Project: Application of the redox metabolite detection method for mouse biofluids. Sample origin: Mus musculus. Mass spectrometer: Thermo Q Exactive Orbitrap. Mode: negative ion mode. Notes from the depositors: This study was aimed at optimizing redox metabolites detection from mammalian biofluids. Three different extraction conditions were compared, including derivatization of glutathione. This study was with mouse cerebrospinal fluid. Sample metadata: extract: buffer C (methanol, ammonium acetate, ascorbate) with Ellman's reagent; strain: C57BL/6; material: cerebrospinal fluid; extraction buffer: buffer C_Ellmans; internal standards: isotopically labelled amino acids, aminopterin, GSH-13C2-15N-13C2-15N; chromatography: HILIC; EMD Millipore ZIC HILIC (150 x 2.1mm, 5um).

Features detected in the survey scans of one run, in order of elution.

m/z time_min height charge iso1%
309.047 8.12 9.0e4 - -
135.026 8.12 8.1e4 - -
246.020 8.12 6.7e4 - -
194.986 8.12 6.3e4 - -
152.884 8.12 5.5e4 - -
323.043 8.12 5.0e4 - -
342.980 8.12 4.8e4 - -
157.037 8.12 4.2e4 - -
272.975 8.12 4.1e4 - -
96.922 8.12 4.0e4 - -
282.055 8.12 3.7e4 - -
251.482 8.12 3.4e4 - -
271.067 8.12 3.2e4 - -
289.037 8.14 7.3e4 - -
364.978 8.14 6.1e4 - -
364.057 8.14 3.9e4 - -
138.020 8.14 5.1e5 - -
138.986 8.14 3.7e5 - -
320.998 8.14 3.1e5 1 18
334.047 8.14 2.7e5 - -
365.993 8.14 2.6e5 - -
332.063 8.14 2.4e5 1 14
260.993 8.14 2.4e5 - -
276.987 8.14 2.2e5 - -
197.808 8.14 2.2e5 - -
364.991 8.14 2.0e5 - -
192.989 8.14 2.0e5 - -
586.993 8.14 2.0e5 1 23
416.947 8.14 1.7e5 - -
229.987 8.14 1.7e5 - -
353.054 8.14 1.6e5 - -
239.004 8.14 1.6e5 - -
350.976 8.14 1.4e5 1 20
303.974 8.14 1.3e5 - -
363.038 8.14 1.3e5 - -
135.025 8.14 1.2e5 - -
362.993 8.14 1.1e5 - -
275.013 8.14 9.3e4 - -
321.985 8.14 8.8e4 - -
160.842 8.14 8.4e4 - -
